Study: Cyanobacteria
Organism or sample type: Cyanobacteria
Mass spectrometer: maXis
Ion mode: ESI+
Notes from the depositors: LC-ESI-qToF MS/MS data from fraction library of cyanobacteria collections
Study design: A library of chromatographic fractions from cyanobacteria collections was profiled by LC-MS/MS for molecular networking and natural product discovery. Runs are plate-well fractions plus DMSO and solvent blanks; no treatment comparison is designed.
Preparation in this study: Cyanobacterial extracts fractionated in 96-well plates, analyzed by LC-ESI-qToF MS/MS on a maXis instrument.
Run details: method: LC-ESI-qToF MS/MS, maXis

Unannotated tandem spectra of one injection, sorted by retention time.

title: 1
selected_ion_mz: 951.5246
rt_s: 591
peakList:
- [230.9997, 7]
- [395.2895, 7]
- [629.3123, 9]
- [657.3253, 6]
- [658.3468, 7]
- [659.2914, 9]
- [763.4858, 7]
- [883.5344, 100]
- [884.0720, 6]
- [884.5387, 45]
- [885.5458, 13]
- [888.9550, 7]
- [906.5249, 6]
- [951.5167, 7]

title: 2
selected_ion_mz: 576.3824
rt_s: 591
peakList:
- [125.0947, 9]
- [149.1058, 10]
- [182.1901, 12]
- [215.1405, 9]
- [251.1982, 21]
- [311.2608, 37]
- [325.2411, 21]
- [353.8995, 9]
- [410.1346, 9]
- [448.3077, 8]
- [561.4520, 31]
- [562.4567, 18]
- [573.5027, 10]
- [576.3782, 100]

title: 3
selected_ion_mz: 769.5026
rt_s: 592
peakList:
- [226.9511, 15]
- [496.2965, 17]
- [497.3007, 27]
- [498.2987, 13]
- [511.2827, 13]
- [513.2913, 15]
- [527.2692, 13]
- [562.4558, 13]
- [695.4266, 24]
- [696.4421, 16]
- [765.4996, 100]
- [766.5103, 25]
- [767.4942, 54]
- [769.5061, 59]

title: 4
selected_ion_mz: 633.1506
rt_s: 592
peakList:
- [226.9498, 9]
- [362.9175, 10]
- [373.0995, 6]
- [430.9155, 8]
- [459.2175, 5]
- [549.2809, 4]
- [550.2881, 4]
- [559.2737, 16]
- [560.2687, 4]
- [572.3248, 4]
- [587.2596, 11]
- [598.3915, 4]
- [619.2905, 18]
- [633.1494, 100]

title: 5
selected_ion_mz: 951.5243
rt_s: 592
peakList:
- [90.9808, 13]
- [406.2133, 11]
- [475.2830, 9]
- [495.2835, 11]
- [629.3164, 14]
- [657.3387, 10]
- [658.3427, 13]
- [813.4100, 9]
- [850.8174, 11]
- [883.2927, 12]
- [883.5359, 100]
- [884.5375, 52]
- [885.5404, 19]
- [951.5289, 11]

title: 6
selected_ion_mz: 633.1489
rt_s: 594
peakList:
- [149.0930, 4]
- [158.9020, 4]
- [158.9647, 6]
- [226.9525, 9]
- [362.9318, 5]
- [370.0559, 4]
- [374.1023, 5]
- [430.9191, 12]
- [517.4840, 4]
- [560.2729, 5]
- [598.3962, 7]
- [619.3003, 9]
- [630.2771, 4]
- [633.1475, 100]

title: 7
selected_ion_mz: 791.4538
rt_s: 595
peakList:
- [85.8997, 12]
- [215.1802, 15]
- [235.2059, 17]
- [309.2552, 12]
- [313.2732, 39]
- [331.2886, 14]
- [467.2611, 43]
- [495.2888, 11]
- [535.2521, 13]
- [539.2905, 17]
- [543.2554, 12]
- [723.4607, 100]
- [724.4661, 39]
- [725.4852, 12]

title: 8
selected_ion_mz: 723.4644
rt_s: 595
peakList:
- [185.0406, 3]
- [201.1499, 3]
- [283.2260, 2]
- [311.2565, 2]
- [313.2824, 4]
- [391.1446, 3]
- [467.2621, 26]
- [468.2654, 8]
- [469.2717, 3]
- [495.2915, 13]
- [495.4026, 4]
- [496.2974, 3]
- [721.4692, 2]
- [723.4645, 100]

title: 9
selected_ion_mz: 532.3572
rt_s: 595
peakList:
- [109.0967, 8]
- [226.9460, 9]
- [226.9819, 6]
- [249.0722, 7]
- [311.2589, 7]
- [326.1740, 8]
- [465.2106, 8]
- [466.2156, 10]
- [479.2231, 6]
- [512.6825, 6]
- [521.8715, 12]
- [522.3626, 7]
- [530.3659, 6]
- [532.3595, 100]

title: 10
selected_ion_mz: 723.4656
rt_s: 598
peakList:
- [121.1003, 8]
- [183.1370, 8]
- [267.1563, 8]
- [313.2735, 21]
- [391.1402, 9]
- [465.1802, 17]
- [467.2612, 24]
- [495.2872, 22]
- [495.3990, 17]
- [496.4057, 12]
- [703.4257, 7]
- [721.4662, 8]
- [721.4899, 10]
- [723.4643, 100]

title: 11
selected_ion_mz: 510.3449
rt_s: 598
peakList:
- [211.0991, 9]
- [226.9552, 9]
- [231.9295, 10]
- [238.9102, 9]
- [298.1725, 9]
- [299.2182, 9]
- [336.7986, 10]
- [419.2708, 9]
- [490.3455, 9]
- [499.3507, 9]
- [508.4191, 9]
- [508.5797, 72]
- [508.7476, 12]
- [510.3469, 100]

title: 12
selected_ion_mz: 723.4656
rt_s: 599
peakList:
- [147.1167, 9]
- [226.9465, 9]
- [257.1757, 7]
- [283.2271, 7]
- [391.1434, 8]
- [465.1834, 8]
- [467.2611, 31]
- [468.2606, 9]
- [495.2888, 23]
- [495.4049, 8]
- [496.2983, 8]
- [496.4204, 7]
- [721.4290, 10]
- [723.4646, 100]

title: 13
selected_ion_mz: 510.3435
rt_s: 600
peakList:
- [169.0600, 10]
- [186.9354, 10]
- [223.0651, 14]
- [226.9569, 10]
- [242.2875, 9]
- [258.1816, 10]
- [267.1616, 13]
- [270.3106, 10]
- [397.8065, 12]
- [403.3594, 10]
- [500.3473, 13]
- [507.5764, 11]
- [508.5787, 100]
- [510.3474, 50]

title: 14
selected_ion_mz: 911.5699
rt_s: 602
peakList:
- [226.9515, 10]
- [227.9461, 4]
- [243.0599, 4]
- [263.2079, 4]
- [277.0702, 4]
- [337.0768, 5]
- [430.9124, 5]
- [466.5264, 5]
- [513.3130, 17]
- [513.4142, 5]
- [673.2767, 5]
- [781.5527, 4]
- [909.6484, 7]
- [911.5687, 100]

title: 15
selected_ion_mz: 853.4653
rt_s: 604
peakList:
- [138.0302, 9]
- [263.1462, 8]
- [269.0192, 7]
- [309.2435, 8]
- [313.1739, 11]
- [430.9160, 7]
- [583.2542, 39]
- [584.2543, 20]
- [595.2264, 7]
- [596.2255, 13]
- [747.4982, 10]
- [851.4524, 100]
- [851.5770, 8]
- [853.4695, 63]

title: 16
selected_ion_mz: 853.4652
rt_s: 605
peakList:
- [226.9493, 8]
- [270.9790, 4]
- [583.2522, 10]
- [584.2463, 11]
- [585.2509, 5]
- [595.2076, 4]
- [597.2308, 5]
- [781.5126, 5]
- [816.4919, 7]
- [817.4602, 4]
- [831.4855, 4]
- [851.4509, 100]
- [851.5490, 6]
- [853.4597, 29]

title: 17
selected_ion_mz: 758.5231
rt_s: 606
peakList:
- [142.9507, 62]
- [179.1163, 57]
- [226.9496, 72]
- [244.1743, 69]
- [406.8477, 51]
- [481.3033, 48]
- [490.2563, 54]
- [495.2817, 51]
- [522.5895, 100]
- [674.4058, 49]
- [755.2949, 48]
- [755.5007, 67]
- [756.4749, 68]
- [756.5182, 67]

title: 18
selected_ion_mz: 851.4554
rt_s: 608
peakList:
- [205.1955, 4]
- [226.9538, 5]
- [242.9229, 5]
- [313.1737, 5]
- [583.2528, 18]
- [584.2506, 7]
- [587.4610, 10]
- [595.2109, 11]
- [596.2216, 4]
- [747.5188, 4]
- [814.4764, 6]
- [815.4681, 4]
- [848.4781, 8]
- [851.4561, 100]

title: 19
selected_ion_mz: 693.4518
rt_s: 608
peakList:
- [109.0997, 7]
- [153.1275, 7]
- [155.1140, 7]
- [226.9461, 12]
- [283.2270, 11]
- [424.2855, 7]
- [467.2625, 66]
- [468.2684, 14]
- [520.2285, 8]
- [653.3718, 7]
- [690.4468, 7]
- [691.4575, 17]
- [691.5750, 9]
- [693.4520, 100]

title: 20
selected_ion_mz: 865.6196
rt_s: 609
peakList:
- [158.9648, 27]
- [248.9907, 14]
- [343.1470, 18]
- [349.0229, 14]
- [358.9763, 19]
- [539.1649, 15]
- [583.2556, 31]
- [595.2084, 14]
- [655.2652, 15]
- [660.8409, 18]
- [795.3912, 100]
- [796.3932, 24]
- [863.4124, 15]
- [865.6266, 83]

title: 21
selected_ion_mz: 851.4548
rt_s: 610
peakList:
- [226.9519, 5]
- [270.9827, 5]
- [349.2384, 5]
- [583.2510, 20]
- [584.2526, 6]
- [588.4820, 6]
- [595.2170, 18]
- [596.2263, 5]
- [604.4644, 6]
- [715.3613, 4]
- [743.4022, 6]
- [744.4047, 5]
- [813.4762, 10]
- [851.4564, 100]

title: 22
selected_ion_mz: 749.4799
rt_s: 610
peakList:
- [110.0309, 8]
- [127.0455, 8]
- [226.9489, 14]
- [233.1918, 7]
- [327.2532, 7]
- [492.3080, 6]
- [495.2909, 60]
- [496.2994, 14]
- [522.6021, 7]
- [709.3887, 14]
- [710.3881, 10]
- [711.3740, 12]
- [712.3940, 8]
- [749.4805, 100]

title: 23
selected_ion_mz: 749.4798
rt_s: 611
peakList:
- [163.1093, 6]
- [247.1317, 5]
- [285.2455, 6]
- [311.2576, 7]
- [325.2437, 5]
- [353.2407, 5]
- [473.3104, 6]
- [495.2925, 36]
- [496.2905, 11]
- [709.3713, 8]
- [710.3895, 11]
- [711.3962, 12]
- [712.3781, 8]
- [749.4791, 100]

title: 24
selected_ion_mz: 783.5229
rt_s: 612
peakList:
- [301.0905, 4]
- [315.1042, 5]
- [373.1126, 4]
- [413.2146, 8]
- [497.3056, 12]
- [498.3139, 4]
- [569.3278, 19]
- [570.3342, 6]
- [611.3722, 4]
- [625.3929, 7]
- [639.4016, 4]
- [667.4335, 4]
- [781.5114, 4]
- [783.5230, 100]

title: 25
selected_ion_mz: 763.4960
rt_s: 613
peakList:
- [121.1023, 11]
- [158.9623, 15]
- [237.1505, 11]
- [266.1214, 11]
- [267.1224, 11]
- [370.3088, 13]
- [413.2715, 12]
- [424.8923, 11]
- [471.2401, 11]
- [495.2940, 30]
- [509.2585, 22]
- [522.5970, 12]
- [694.4560, 20]
- [763.4942, 100]

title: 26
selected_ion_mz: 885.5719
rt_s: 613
peakList:
- [226.9496, 3]
- [399.2745, 3]
- [410.4662, 3]
- [413.2647, 26]
- [414.2672, 7]
- [494.5649, 18]
- [495.3005, 100]
- [495.5704, 6]
- [496.3016, 41]
- [496.5699, 3]
- [497.3015, 5]
- [882.0984, 3]
- [883.5399, 3]
- [885.5688, 6]

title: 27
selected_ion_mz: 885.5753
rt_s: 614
peakList:
- [226.9559, 3]
- [301.1364, 3]
- [410.4701, 3]
- [413.2637, 32]
- [414.2670, 6]
- [494.5645, 21]
- [495.2979, 100]
- [495.5674, 8]
- [496.3026, 40]
- [497.3061, 10]
- [657.3431, 3]
- [813.3488, 3]
- [883.5401, 4]
- [885.5652, 12]

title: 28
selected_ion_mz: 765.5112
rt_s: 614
peakList:
- [147.1165, 6]
- [226.9483, 12]
- [293.1380, 6]
- [294.2195, 5]
- [430.9070, 9]
- [495.2922, 36]
- [497.2993, 10]
- [509.2709, 9]
- [511.2881, 24]
- [522.6041, 12]
- [675.3110, 6]
- [694.4449, 6]
- [763.4972, 47]
- [765.5107, 100]

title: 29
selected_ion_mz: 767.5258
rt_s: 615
peakList:
- [226.9519, 6]
- [311.2679, 4]
- [430.9147, 6]
- [495.2926, 7]
- [496.2931, 5]
- [497.3023, 8]
- [498.8986, 6]
- [511.2880, 15]
- [512.2909, 9]
- [566.8866, 4]
- [634.8745, 5]
- [764.5029, 4]
- [765.5092, 48]
- [767.5264, 100]

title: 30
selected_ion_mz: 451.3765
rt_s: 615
peakList:
- [226.9461, 5]
- [248.0368, 6]
- [340.3470, 5]
- [354.4389, 7]
- [381.2425, 5]
- [381.3026, 4]
- [385.2401, 5]
- [413.2706, 26]
- [414.2759, 3]
- [416.2557, 7]
- [449.4083, 6]
- [451.3743, 100]
